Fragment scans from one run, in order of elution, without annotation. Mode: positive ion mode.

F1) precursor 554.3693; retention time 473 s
{"masses": [133.0583, 150.0208, 156.0758, 184.8698, 216.9058, 223.0421, 235.1923, 281.0376, 284.8009, 289.1483, 299.0544, 300.0531, 355.0592, 357.0651, 363.1616, 371.0800, 372.0959, 413.2548, 551.3925, 551.6346, 552.3886, 552.4338, 552.5570, 554.3698], "heights": [0.013, 0.008, 0.009, 0.019, 0.008, 0.037, 0.008, 0.013, 0.018, 0.015, 0.020, 0.011, 0.063, 0.010, 0.010, 0.010, 0.009, 0.011, 0.021, 0.031, 0.010, 0.012, 0.008, 1.000]}

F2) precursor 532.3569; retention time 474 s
{"masses": [73.0111, 89.0273, 158.9380, 177.0944, 184.8649, 284.9938, 355.0607, 525.2820, 529.3817, 532.3553], "heights": [0.007, 0.011, 0.006, 0.006, 0.018, 0.006, 0.020, 0.005, 0.006, 1.000]}

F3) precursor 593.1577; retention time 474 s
{"masses": [73.0124, 91.0226, 147.0404, 148.0411, 149.0212, 167.0334, 221.0660, 225.0234, 239.0790, 240.0778, 266.9829, 267.9856, 281.0363, 282.0357, 284.9971, 285.9965, 286.9902, 287.9913, 299.0503, 300.0495, 301.0470, 303.0090, 344.9612, 346.7749, 355.0598, 356.0601, 357.0577, 400.9791, 415.0343, 416.0343, 418.9856, 454.9652, 589.4375, 590.4305, 591.3945, 591.4406], "heights": [0.108, 0.047, 0.073, 0.054, 0.382, 0.178, 0.284, 0.092, 0.452, 0.086, 0.277, 0.102, 0.195, 0.059, 0.732, 0.166, 0.066, 0.045, 0.583, 0.223, 0.093, 0.103, 0.048, 0.045, 1.000, 0.425, 0.162, 0.201, 0.110, 0.044, 0.115, 0.064, 0.089, 0.183, 0.108, 0.171]}

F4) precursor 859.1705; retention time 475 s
{"masses": [221.0676, 235.1572, 242.8351, 284.7956, 301.0571, 313.2505, 355.0699, 359.0244, 360.0239, 361.0247, 526.3125, 633.1447, 634.1451, 635.1412, 636.1497, 762.7719, 843.1430, 845.1726, 856.2134, 857.2086, 857.6174, 859.1691], "heights": [0.015, 0.015, 0.016, 0.016, 0.015, 0.016, 0.017, 0.031, 0.022, 0.024, 0.020, 0.131, 0.040, 0.057, 0.018, 0.017, 0.020, 0.016, 0.041, 0.025, 0.019, 1.000]}

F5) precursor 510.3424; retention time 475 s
{"masses": [133.0574, 135.0935, 166.0666, 177.0858, 184.8638, 188.0819, 256.2419, 283.2510, 339.1829, 381.1504, 466.3265, 507.3612, 507.4070, 508.3558, 508.3943, 508.5751, 510.3417], "heights": [0.018, 0.008, 0.009, 0.007, 0.009, 0.007, 0.006, 0.013, 0.010, 0.007, 0.008, 0.008, 0.008, 0.007, 0.008, 0.011, 1.000]}

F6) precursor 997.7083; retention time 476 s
{"masses": [133.0586, 184.8675, 511.2415, 633.1507, 634.1570, 635.1487, 667.4581, 994.7661, 995.1528, 996.1513, 997.7081], "heights": [0.012, 0.013, 0.010, 0.034, 0.018, 0.018, 0.010, 0.012, 0.013, 0.012, 1.000]}

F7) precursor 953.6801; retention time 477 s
{"masses": [149.0172, 359.0218, 567.0624, 591.3889, 633.1638, 675.3753, 783.1561, 785.1672, 949.7585, 951.5985, 952.0168, 953.6805], "heights": [0.007, 0.006, 0.006, 0.007, 0.006, 0.006, 0.011, 0.009, 0.006, 0.014, 0.008, 1.000]}

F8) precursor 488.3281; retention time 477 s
{"masses": [89.0277, 109.0701, 120.0580, 184.8675, 204.0376, 216.9042, 226.8563, 284.7973, 485.1089, 485.3569, 486.1111, 486.3527, 486.4665, 488.3295], "heights": [0.023, 0.024, 0.021, 0.052, 0.022, 0.033, 0.024, 0.029, 0.053, 0.029, 0.060, 0.024, 0.028, 1.000]}

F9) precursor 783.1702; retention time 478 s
{"masses": [182.8723, 184.0515, 184.8645, 223.0427, 224.0422, 225.0452, 226.0293, 242.8327, 284.9922, 299.0486, 301.0466, 343.0022, 355.0574, 356.0589, 357.0585, 371.1020, 372.0942, 386.1708, 430.0830, 500.3840, 754.7125, 780.4665, 780.6788, 781.1379, 781.1953, 781.5068, 781.6464, 783.1713], "heights": [0.006, 0.021, 0.007, 0.011, 0.008, 0.007, 0.007, 0.011, 0.005, 0.022, 0.008, 0.006, 0.019, 0.005, 0.024, 0.006, 0.006, 0.006, 0.009, 0.006, 0.005, 0.006, 0.006, 0.009, 0.039, 0.009, 0.006, 1.000]}

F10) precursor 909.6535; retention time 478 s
{"masses": [149.0202, 221.0643, 225.0251, 239.0812, 241.0747, 252.8593, 281.0370, 283.0321, 284.9931, 299.0455, 300.0510, 355.0613, 357.0616, 358.0595, 359.0171, 360.0160, 415.0365, 417.0385, 429.0827, 430.0793, 431.0854, 432.0883, 474.7645, 633.1487, 634.1595, 906.2592, 907.7311, 909.6542], "heights": [0.008, 0.009, 0.014, 0.021, 0.006, 0.005, 0.016, 0.005, 0.010, 0.018, 0.006, 0.046, 0.010, 0.005, 0.020, 0.007, 0.006, 0.007, 0.020, 0.016, 0.014, 0.005, 0.006, 0.015, 0.006, 0.006, 0.006, 1.000]}

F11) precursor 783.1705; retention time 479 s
{"masses": [184.0550, 223.0483, 224.0426, 225.0387, 281.0362, 284.8013, 285.9908, 299.0478, 300.0503, 355.0595, 356.0621, 357.0615, 358.0581, 360.0264, 361.0185, 393.2889, 394.2899, 413.2613, 430.0807, 431.0766, 781.1948, 783.1701], "heights": [0.009, 0.009, 0.010, 0.010, 0.010, 0.005, 0.006, 0.012, 0.008, 0.020, 0.012, 0.017, 0.008, 0.007, 0.005, 0.023, 0.006, 0.029, 0.006, 0.007, 0.023, 1.000]}

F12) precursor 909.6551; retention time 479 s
{"masses": [91.0288, 167.0363, 184.8694, 221.0636, 222.0719, 225.0276, 226.9317, 239.0764, 240.0807, 295.0944, 299.0503, 300.0531, 341.0093, 355.0619, 356.0666, 357.0606, 359.0194, 373.0688, 374.0854, 390.0332, 393.9833, 415.0320, 429.0821, 430.0817, 431.0860, 432.0744, 446.7030, 633.1414, 769.9834, 783.1711, 907.0839, 909.6539], "heights": [0.009, 0.007, 0.012, 0.017, 0.011, 0.031, 0.007, 0.022, 0.011, 0.009, 0.037, 0.014, 0.010, 0.053, 0.015, 0.016, 0.036, 0.008, 0.008, 0.009, 0.009, 0.013, 0.060, 0.049, 0.010, 0.010, 0.008, 0.009, 0.007, 0.012, 0.011, 1.000]}

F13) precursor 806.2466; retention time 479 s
{"masses": [184.8677, 301.1276, 355.0642, 413.2594, 414.2625, 429.0856, 804.6437], "heights": [0.063, 0.116, 0.129, 1.000, 0.286, 0.042, 0.049]}

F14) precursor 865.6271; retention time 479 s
{"masses": [101.0422, 147.0403, 168.0330, 184.8679, 242.8336, 393.2852, 413.2606, 415.0315, 475.3726, 526.4924, 633.1515, 671.9540, 862.1550, 863.1726, 865.6265], "heights": [0.008, 0.006, 0.005, 0.013, 0.008, 0.009, 0.014, 0.008, 0.011, 0.005, 0.006, 0.006, 0.026, 0.013, 1.000]}

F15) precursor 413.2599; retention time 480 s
{"masses": [170.9823, 171.9854, 184.8705, 188.9953, 301.1287, 302.1306, 411.3403, 413.2586], "heights": [0.068, 0.025, 0.019, 0.181, 0.437, 0.118, 0.047, 1.000]}

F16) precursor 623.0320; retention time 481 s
{"masses": [269.9216, 331.9436, 351.9494, 393.9626, 395.9605, 413.9703, 415.9662, 455.9825, 457.9805, 475.9892, 477.9851, 540.0041, 541.0081, 558.0138, 623.0328], "heights": [0.040, 0.074, 0.072, 0.162, 0.041, 0.130, 0.093, 0.129, 0.050, 0.196, 0.340, 0.846, 0.095, 0.268, 1.000]}

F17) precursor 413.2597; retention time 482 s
{"masses": [119.0546, 170.9825, 188.9959, 189.9956, 301.1285, 302.1326, 413.2592], "heights": [0.039, 0.096, 0.169, 0.023, 0.485, 0.088, 1.000]}

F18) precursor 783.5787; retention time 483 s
{"masses": [184.0508, 223.0450, 299.0497, 355.0612, 356.0632, 357.0567, 358.0580, 360.0205, 361.0203, 393.2911, 394.2896, 413.2587, 414.2611, 647.1658, 765.1498, 766.1581, 767.1628, 779.5817, 780.5843, 781.1910, 781.5892], "heights": [0.426, 0.420, 0.268, 0.618, 0.325, 0.923, 0.270, 0.259, 0.257, 1.000, 0.292, 0.743, 0.328, 0.328, 0.242, 0.229, 0.237, 0.582, 0.756, 0.661, 0.292]}

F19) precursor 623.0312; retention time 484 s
{"masses": [125.9634, 269.9216, 289.9300, 331.9427, 351.9503, 393.9616, 395.9611, 413.9707, 415.9656, 455.9828, 457.9801, 475.9890, 477.9851, 478.9838, 540.0042, 541.0040, 558.0142, 623.0320], "heights": [0.040, 0.046, 0.064, 0.116, 0.087, 0.232, 0.043, 0.113, 0.114, 0.183, 0.049, 0.220, 0.343, 0.054, 0.954, 0.109, 0.314, 1.000]}

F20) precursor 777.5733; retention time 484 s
{"masses": [89.0271, 184.8680, 199.1093, 200.9301, 223.0424, 225.0277, 265.0630, 265.1222, 284.8034, 284.9973, 297.0780, 299.0493, 320.8680, 341.0092, 355.0607, 359.0233, 360.0238, 386.7571, 389.3334, 413.2600, 429.0794, 430.0841, 468.4040, 503.1052, 504.6732, 573.1507, 574.1373, 635.1404, 637.1438, 757.5018, 775.5639, 775.6625, 777.5732], "heights": [0.007, 0.027, 0.014, 0.010, 0.017, 0.013, 0.007, 0.008, 0.009, 0.013, 0.009, 0.013, 0.008, 0.011, 0.042, 0.016, 0.010, 0.009, 0.008, 0.012, 0.029, 0.010, 0.010, 0.009, 0.011, 0.013, 0.009, 0.015, 0.008, 0.008, 0.007, 0.009, 1.000]}

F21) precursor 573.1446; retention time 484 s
{"masses": [167.0319, 168.0350, 184.8671, 200.9314, 207.0148, 223.0470, 224.0461, 225.0204, 225.0438, 226.0318, 227.0214, 237.0624, 238.0631, 239.0620, 281.0363, 282.0412, 283.0396, 286.9958, 287.9978, 299.0495, 300.0490, 301.0465, 302.0471, 346.7852, 346.9638, 355.0617, 356.0617, 357.0587, 358.0594, 360.0189, 373.0949, 417.0286, 418.0368, 571.4081, 571.4386, 573.1454], "heights": [0.008, 0.005, 0.008, 0.006, 0.007, 0.025, 0.012, 0.006, 0.007, 0.007, 0.010, 0.051, 0.022, 0.033, 0.006, 0.010, 0.017, 0.013, 0.007, 0.031, 0.023, 0.045, 0.010, 0.006, 0.008, 0.008, 0.014, 0.036, 0.008, 0.005, 0.011, 0.006, 0.006, 0.007, 0.009, 1.000]}

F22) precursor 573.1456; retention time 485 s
{"masses": [73.0105, 91.0247, 149.0187, 151.0168, 167.0307, 184.8683, 223.0453, 224.0487, 225.0407, 226.0268, 227.0203, 237.0626, 238.0643, 239.0605, 240.0577, 241.0654, 268.9845, 281.0365, 282.0394, 283.0367, 284.9958, 285.9980, 286.9941, 299.0495, 300.0499, 301.0490, 302.0476, 355.0611, 356.0607, 357.0583, 358.0622, 361.0170, 371.0919, 373.0914, 571.4133, 573.1456], "heights": [0.010, 0.007, 0.015, 0.007, 0.009, 0.006, 0.017, 0.012, 0.022, 0.012, 0.015, 0.069, 0.018, 0.041, 0.010, 0.008, 0.008, 0.018, 0.016, 0.012, 0.012, 0.010, 0.021, 0.049, 0.024, 0.048, 0.009, 0.018, 0.018, 0.051, 0.019, 0.016, 0.006, 0.008, 0.007, 1.000]}

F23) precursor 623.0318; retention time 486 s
{"masses": [269.9239, 291.9258, 331.9427, 351.9498, 393.9632, 395.9589, 413.9697, 415.9629, 455.9822, 457.9804, 475.9900, 477.9836, 540.0042, 541.0076, 558.0136, 623.0318], "heights": [0.038, 0.040, 0.071, 0.068, 0.179, 0.037, 0.117, 0.088, 0.166, 0.043, 0.167, 0.298, 0.888, 0.095, 0.260, 1.000]}

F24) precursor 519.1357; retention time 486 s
{"masses": [73.0107, 147.0405, 149.0195, 167.0318, 221.0666, 223.0459, 225.0259, 239.0792, 281.0374, 282.0365, 283.0324, 299.0496, 300.0495, 301.0468, 326.9536, 344.9667, 346.9660, 359.0153, 415.0277, 416.0264, 517.4206], "heights": [0.053, 0.179, 0.377, 0.314, 0.049, 0.071, 0.109, 0.079, 0.474, 0.085, 0.095, 1.000, 0.270, 0.116, 0.095, 0.283, 0.048, 0.130, 0.080, 0.046, 0.044]}

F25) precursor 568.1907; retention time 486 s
{"masses": [73.0098, 147.0401, 149.0184, 167.0323, 184.8669, 223.0444, 224.0462, 225.0257, 237.0621, 238.0626, 239.0677, 266.9846, 281.0369, 282.0369, 283.0360, 284.9951, 286.9949, 297.0749, 299.0489, 300.0474, 301.0486, 311.0857, 345.9646, 355.0603, 356.0631, 357.0551, 359.0155, 371.0888, 415.0295, 416.0276], "heights": [0.078, 0.058, 0.110, 0.070, 0.045, 0.342, 0.054, 0.279, 1.000, 0.202, 0.088, 0.097, 0.197, 0.062, 0.060, 0.257, 0.042, 0.044, 0.717, 0.160, 0.088, 0.050, 0.046, 0.493, 0.155, 0.078, 0.106, 0.089, 0.062, 0.048]}

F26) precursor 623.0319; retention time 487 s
{"masses": [125.9638, 269.9221, 287.9356, 289.9278, 329.9477, 331.9431, 333.9365, 351.9506, 353.9449, 393.9628, 413.9703, 415.9671, 455.9830, 457.9778, 475.9897, 477.9846, 478.9825, 540.0038, 541.0048, 558.0146, 623.0309], "heights": [0.040, 0.045, 0.040, 0.070, 0.040, 0.095, 0.040, 0.057, 0.049, 0.187, 0.120, 0.102, 0.144, 0.042, 0.181, 0.349, 0.040, 0.898, 0.083, 0.275, 1.000]}

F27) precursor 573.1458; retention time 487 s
{"masses": [147.0392, 184.8693, 223.0463, 237.0586, 285.9986, 299.0530, 300.0472, 344.7801, 346.7740, 356.0560, 357.0564, 394.1718, 515.4151, 570.4537, 571.4402, 573.1436], "heights": [0.047, 0.148, 0.056, 0.052, 0.033, 0.034, 0.057, 0.031, 0.050, 0.028, 0.072, 0.030, 0.037, 0.034, 0.071, 1.000]}

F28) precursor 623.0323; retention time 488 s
{"masses": [269.9235, 287.9343, 289.9290, 291.9250, 331.9429, 351.9515, 353.9487, 373.9556, 393.9618, 413.9702, 415.9649, 455.9812, 457.9756, 475.9898, 477.9844, 478.9869, 540.0035, 541.0071, 558.0142, 623.0324], "heights": [0.044, 0.038, 0.055, 0.062, 0.108, 0.075, 0.060, 0.040, 0.183, 0.117, 0.112, 0.193, 0.051, 0.210, 0.338, 0.042, 0.876, 0.085, 0.295, 1.000]}

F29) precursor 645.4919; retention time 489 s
{"masses": [182.8716, 184.8658, 226.9358, 252.8598, 284.8036, 485.4314, 643.4976, 645.4911], "heights": [0.006, 0.021, 0.006, 0.007, 0.009, 0.006, 0.013, 1.000]}

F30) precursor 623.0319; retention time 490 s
{"masses": [269.9220, 287.9345, 289.9292, 290.9144, 331.9423, 351.9504, 353.9463, 373.9571, 393.9628, 395.9586, 413.9702, 415.9661, 455.9813, 457.9781, 475.9899, 477.9845, 540.0034, 541.0057, 558.0153, 623.0323], "heights": [0.051, 0.039, 0.084, 0.050, 0.119, 0.076, 0.041, 0.049, 0.197, 0.051, 0.159, 0.134, 0.211, 0.055, 0.229, 0.368, 0.939, 0.093, 0.298, 1.000]}

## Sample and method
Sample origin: Rivulariaceae (cyanobacteria)
MS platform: maXis
Preparation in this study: Cyanobacteria extracts and SPE fractions; UltiMate 3000 UPLC, Kinetex 1.7 um C18 column (50x2.1 mm), maXis Impact HD Q-TOF, ESI.
Study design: Extracts and solid-phase extraction (SPE) fractions of cyanobacteria (Rivulariaceae) were analysed by LC-MS/MS for molecular networking. The runs include crude extracts, SPE fractions, methanol blanks and QC samples; no treatment comparison is designed.
Method: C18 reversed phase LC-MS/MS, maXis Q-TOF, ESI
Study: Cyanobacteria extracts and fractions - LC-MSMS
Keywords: Rivulariaceae, Cyanobacteria
Accession: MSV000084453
